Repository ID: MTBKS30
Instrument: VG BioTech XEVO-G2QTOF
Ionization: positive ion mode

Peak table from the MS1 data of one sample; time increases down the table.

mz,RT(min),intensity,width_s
139.988,7.30,2.4e2,4
251.137,7.30,1.7e2,2
171.144,7.30,1.7e2,1
185.155,7.30,1.2e2,2
184.167,7.30,1.5e2,2
153.130,7.30,1.3e2,4
147.928,7.31,1.8e2,4
228.265,7.31,1.4e2,3
251.200,7.31,1.9e2,2
228.267,7.31,1.7e2,3
199.163,7.31,1.6e2,2
130.967,7.31,1.5e2,3
184.989,7.32,1.9e2,2
509.181,7.32,1.7e2,2
102.031,7.32,1.2e2,3
131.534,7.32,1.3e2,2
195.995,7.32,1.2e2,3
167.146,7.32,1.6e2,2
544.281,7.32,1.1e2,3
112.519,7.33,1.8e2,1
544.300,7.33,1.2e2,2
199.171,7.33,1.5e2,7
499.233,7.34,4.2e2,2
142.121,7.34,2.7e2,4
186.957,7.34,1.5e2,2
516.253,7.34,1.3e2,1
111.515,7.34,1.1e2,1
648.227,7.34,1.6e2,2
130.964,7.35,1.8e2,6
190.957,7.35,1.4e2,5
171.147,7.35,1.4e2,6
293.210,7.35,1.6e2,2
140.995,7.35,1.2e2,2
163.040,7.36,2.4e2,5
131.536,7.36,1.5e2,3
141.985,7.36,1.6e2,3
449.108,7.36,1.2e2,8
188.952,7.36,1.2e2,2
130.008,7.36,1.1e2,2
230.243,7.36,1.3e2,1
188.963,7.36,1.2e2,2
113.018,7.37,2.4e2,3
295.225,7.37,1.3e2,4
171.991,7.37,1.2e2,2
651.345,7.37,1.2e2,3
158.960,7.38,4.6e2,15
186.953,7.38,1.4e2,4
111.519,7.40,2.6e2,3
169.978,7.40,1.6e2,2
509.167,7.40,1.2e2,3
110.019,7.40,3.4e2,3
251.136,7.40,1.2e2,4
223.991,7.40,1.2e2,4
527.190,7.41,4.2e2,4
188.957,7.41,1.9e2,7
130.044,7.41,1.3e2,3
635.303,7.41,3.1e2,1
142.124,7.42,2.2e2,2
527.178,7.42,1.4e2,2
224.164,7.42,2.4e2,2
158.005,7.42,1.3e2,4
150.030,7.43,1.6e2,2
465.231,7.43,1.5e2,4
527.197,7.44,2.7e2,3
223.096,7.45,3.1e2,5
153.124,7.45,1.9e2,3
261.051,7.47,3.1e2,3
171.992,7.47,1.2e2,3
130.969,7.47,1.2e2,1
197.153,7.47,1.2e2,6
186.957,7.48,1.9e2,5
102.034,7.48,1.7e2,3
245.075,7.48,1.5e2,5
449.229,7.48,1.3e2,4
158.000,7.48,1.1e2,4
163.036,7.48,1.8e2,3
224.161,7.48,1.4e2,3
190.959,7.48,1.2e2,6
527.194,7.50,1.8e2,2
91.503,7.50,1.5e2,2
223.988,7.50,1.2e2,2
648.211,7.51,1.8e2,2
295.226,7.51,1.6e2,3
293.214,7.51,1.5e2,5
186.954,7.51,1.6e2,4
199.987,7.51,1.3e2,3
131.534,7.52,1.8e2,3
153.128,7.52,1.5e2,4
251.199,7.52,1.4e2,6
94.043,7.52,1.2e2,3
186.979,7.53,1.8e2,3
253.213,7.53,1.2e2,3
110.020,7.56,4.8e2,2
139.990,7.56,2.1e2,3
102.032,7.56,2.0e2,2
316.281,7.56,3.5e2,2
188.955,7.56,1.7e2,5
111.521,7.56,3.1e2,3
190.956,7.57,1.5e2,4
316.287,7.57,2.7e2,1
648.215,7.57,2.3e2,1
224.165,7.57,1.1e2,4
130.050,7.58,2.0e2,7
149.932,7.58,1.8e2,4
182.961,7.58,1.3e2,4
113.021,7.58,1.2e2,1
141.127,7.58,1.2e2,2
185.154,7.58,1.6e2,1
181.153,7.58,1.4e2,1
251.139,7.59,1.6e2,1
148.057,7.59,2.0e2,2
141.983,7.59,1.7e2,1
186.952,7.59,1.2e2,2
158.963,7.60,4.3e2,3
171.997,7.60,1.2e2,2
130.967,7.60,2.1e2,2
171.145,7.60,1.4e2,2
112.516,7.60,2.2e2,2
167.143,7.60,1.9e2,2
156.988,7.60,1.4e2,3
186.976,7.60,1.3e2,2
209.059,7.61,3.6e2,3
163.048,7.61,1.1e2,2
163.040,7.61,2.5e2,3
527.184,7.61,1.2e2,2
293.210,7.61,1.1e2,2
674.377,7.62,2.5e2,3
139.987,7.62,2.0e2,8
281.243,7.62,1.5e2,3
355.101,7.62,1.9e2,2
213.186,7.62,1.5e2,2
110.019,7.62,3.4e2,1
449.108,7.62,1.7e2,2
148.057,7.63,1.8e2,2
188.959,7.63,2.1e2,4
199.170,7.63,2.0e2,2
648.228,7.63,1.4e2,1
113.016,7.64,2.2e2,3
112.516,7.64,1.4e2,1
251.202,7.64,2.2e2,3
269.210,7.64,2.0e2,2
91.503,7.64,1.7e2,4
163.038,7.65,3.0e2,3
209.062,7.65,2.1e2,3
130.967,7.65,1.7e2,2
186.983,7.65,1.6e2,4
195.996,7.65,1.1e2,1
111.520,7.66,2.8e2,3
253.215,7.66,1.5e2,1
149.935,7.66,1.1e2,3
674.380,7.66,1.2e2,1
90.507,7.66,2.4e2,2
110.018,7.66,2.0e2,3
147.931,7.66,1.9e2,4
153.124,7.66,1.8e2,3
224.165,7.66,1.7e2,1
90.504,7.67,2.8e2,2
158.006,7.67,1.2e2,2
143.956,7.68,1.2e2,6
139.990,7.69,2.2e2,4
326.079,7.69,5.0e2,4
251.140,7.69,1.6e2,5
324.091,7.69,1.6e2,6
224.164,7.69,1.4e2,6
172.170,7.73,3.2e2,4
559.675,7.73,2.4e2,4
593.100,7.73,1.5e2,5
550.683,7.73,1.1e2,4
1060.354,7.74,4.9e2,5
305.574,7.74,3.7e2,6
1038.412,7.74,3.6e2,5
556.254,7.74,3.4e2,5
308.120,7.74,1.7e2,6
190.958,7.76,1.9e2,7
158.967,7.76,1.5e2,7
648.193,7.76,1.2e2,6
1024.393,7.76,1.1e2,3
112.519,7.77,1.6e2,3
295.228,7.77,1.3e2,4
610.127,7.77,1.1e2,6
184.990,7.78,2.8e2,4
130.051,7.78,1.9e2,2
171.150,7.79,1.2e2,4
158.962,7.79,4.1e2,7
188.960,7.79,2.2e2,1
149.930,7.79,2.1e2,2
140.994,7.79,1.3e2,2
223.990,7.80,2.0e2,3
91.504,7.80,1.6e2,2
213.183,7.80,1.5e2,3
184.984,7.80,4.1e2,7
142.125,7.80,3.0e2,5
513.197,7.80,3.0e2,2
139.987,7.80,2.6e2,6
251.200,7.80,1.5e2,2
186.957,7.80,1.4e2,9
141.984,7.80,1.4e2,7
156.987,7.80,1.4e2,2
251.147,7.81,1.3e2,2
186.982,7.82,1.9e2,1
156.991,7.82,1.2e2,8
355.109,7.82,1.2e2,5
251.195,7.83,1.4e2,2
223.989,7.84,1.5e2,4
113.017,7.87,2.9e2,3
163.039,7.87,2.5e2,4
94.045,7.87,2.1e2,3
181.157,7.87,1.3e2,13
99.080,7.87,1.1e2,4
171.992,7.87,1.1e2,4
134.043,7.87,1.1e2,4
158.959,7.87,4.1e2,4
184.989,7.87,3.2e2,1
140.997,7.87,1.1e2,4
648.210,7.88,2.8e2,4
381.081,7.88,1.7e2,5
224.159,7.88,1.4e2,6
269.212,7.88,2.8e2,4
295.225,7.88,1.7e2,1
190.957,7.88,1.5e2,6
148.064,7.88,1.3e2,5
251.200,7.89,1.6e2,4
130.966,7.89,1.2e2,2
186.983,7.90,2.6e2,3
130.962,7.90,1.1e2,2
163.148,7.90,1.1e2,3
158.961,7.91,4.2e2,2
297.245,7.91,1.5e2,3
147.933,7.91,1.2e2,2
110.020,7.91,3.0e2,5
281.245,7.91,2.5e2,3
139.990,7.91,1.8e2,1
227.198,7.91,1.1e2,5
511.193,7.92,3.7e2,1
223.990,7.93,1.9e2,2
139.987,7.93,3.1e2,3
184.983,7.93,3.7e2,4
467.240,7.93,2.1e2,2
269.211,7.93,1.8e2,2
224.169,7.93,1.4e2,2
251.142,7.93,1.4e2,3
149.929,7.94,2.1e2,3
199.169,7.95,2.1e2,2
147.930,7.95,1.8e2,2
449.104,7.95,1.2e2,3
142.122,7.95,2.5e2,4
182.961,7.95,1.3e2,3
199.179,7.95,1.2e2,1
148.060,7.95,2.0e2,12
186.957,7.96,1.1e2,1
128.106,7.96,1.1e2,3
130.965,7.97,1.6e2,4
648.223,7.97,3.3e2,1
90.501,7.97,3.1e2,1
214.126,7.97,1.3e2,2
184.986,7.98,4.8e2,10
186.979,7.98,2.8e2,2
91.502,7.98,1.8e2,2
251.199,7.98,1.7e2,1
111.516,7.98,1.2e2,2
158.962,7.99,2.7e2,5
131.534,7.99,2.0e2,1
213.187,7.99,1.7e2,2
648.198,7.99,1.2e2,3
224.164,7.99,1.2e2,6
199.170,7.99,2.4e2,1
156.991,7.99,1.3e2,5
181.158,8.00,1.4e2,3
139.984,8.00,1.9e2,2
449.107,8.00,1.5e2,4
113.019,8.00,1.4e2,3
381.083,8.01,1.1e2,3
269.209,8.01,1.6e2,4
171.141,8.01,1.4e2,2
85.075,8.01,1.2e2,3
111.521,8.01,2.6e2,11
158.004,8.01,1.2e2,4
186.958,8.01,1.2e2,4
102.032,8.02,2.5e2,2
163.039,8.04,3.1e2,6
223.988,8.04,1.5e2,3
190.955,8.05,1.5e2,4
182.966,8.05,1.4e2,3
355.100,8.05,1.3e2,3
227.201,8.05,1.1e2,4
110.020,8.05,2.1e2,4
188.958,8.05,1.6e2,5
527.182,8.05,1.1e2,3
251.205,8.05,1.1e2,3
142.124,8.06,2.6e2,4
91.506,8.06,1.9e2,4
171.145,8.06,1.5e2,1
89.503,8.06,1.1e2,1
281.247,8.07,3.7e2,2
142.121,8.07,2.6e2,3
167.145,8.07,1.1e2,1
186.983,8.07,2.2e2,6
182.962,8.08,1.4e2,3
111.115,8.08,1.1e2,3
281.243,8.08,1.9e2,2
94.045,8.08,1.4e2,2
199.168,8.08,1.3e2,2
355.094,8.08,1.1e2,1
113.017,8.09,2.5e2,4
491.227,8.09,2.4e2,1
149.931,8.09,1.4e2,2
335.195,8.09,1.2e2,2
110.021,8.09,2.5e2,2
251.200,8.09,2.0e2,3
213.185,8.09,1.7e2,3
158.001,8.09,1.1e2,2
547.218,8.09,2.4e2,3
239.203,8.09,1.3e2,2
431.218,8.10,4.9e2,4
158.964,8.10,2.9e2,1
130.966,8.10,1.4e2,3
112.520,8.10,1.4e2,3
195.993,8.10,2.0e2,1
279.232,8.10,1.1e2,3
175.144,8.10,1.1e2,1
548.206,8.11,2.1e2,1
648.211,8.11,2.0e2,4
223.995,8.11,1.3e2,1
432.237,8.11,1.3e2,2
90.510,8.11,2.1e2,1
130.050,8.11,2.0e2,1
295.229,8.11,1.7e2,7
554.321,8.11,1.5e2,1
156.990,8.11,1.4e2,5
269.212,8.11,1.4e2,2
111.522,8.12,2.9e2,1
190.956,8.12,2.0e2,2
547.200,8.12,1.9e2,2
195.988,8.12,1.2e2,1
199.173,8.12,1.1e2,2
169.979,8.12,1.1e2,3
547.209,8.13,3.7e2,5
554.306,8.13,2.0e2,2
281.244,8.13,1.7e2,2
139.982,8.13,1.2e2,4
110.018,8.14,2.5e2,7
163.035,8.14,1.9e2,3
140.997,8.14,1.7e2,1
90.502,8.15,2.8e2,1
281.237,8.15,1.4e2,4
147.931,8.15,2.5e2,3
142.119,8.15,2.2e2,2
186.954,8.15,2.0e2,2
199.170,8.15,1.2e2,1
184.985,8.15,4.6e2,10
139.992,8.16,1.9e2,2
297.247,8.16,1.2e2,2
511.202,8.16,1.1e2,2
143.955,8.16,1.4e2,1
188.956,8.16,1.3e2,3
142.126,8.16,1.1e2,2
213.175,8.16,1.1e2,1
139.987,8.17,2.9e2,7
281.249,8.17,2.9e2,5
648.205,8.17,2.1e2,2
140.997,8.17,1.8e2,1
94.546,8.17,1.1e2,1
113.014,8.17,1.8e2,1
188.959,8.17,1.2e2,3
110.020,8.18,2.9e2,6
199.166,8.18,1.4e2,3
130.050,8.18,3.4e2,3
158.963,8.18,2.9e2,4
163.040,8.18,2.6e2,1
190.953,8.18,1.3e2,2
224.164,8.19,1.7e2,6
355.103,8.19,1.5e2,3
153.127,8.19,1.5e2,6
94.044,8.19,1.3e2,3
381.081,8.19,1.3e2,4
648.216,8.19,2.1e2,3
91.501,8.19,1.7e2,4
325.243,8.19,1.5e2,3
142.123,8.21,3.4e2,4
158.961,8.21,3.4e2,7
113.017,8.21,3.3e2,3
223.983,8.21,1.3e2,6
511.196,8.21,1.1e2,5
223.988,8.22,1.6e2,5
188.956,8.22,1.4e2,4
130.969,8.22,1.1e2,3
224.168,8.22,1.5e2,2
91.505,8.23,2.1e2,1
251.141,8.23,1.6e2,4
190.957,8.23,1.7e2,3
156.991,8.24,1.6e2,2
112.522,8.24,1.5e2,1
128.952,8.24,1.1e2,2
602.275,8.24,1.6e2,2
681.428,8.24,1.6e2,2
131.533,8.24,1.4e2,2
182.959,8.24,1.3e2,3
223.993,8.25,1.4e2,5
681.417,8.25,1.3e2,3
186.958,8.25,1.8e2,1
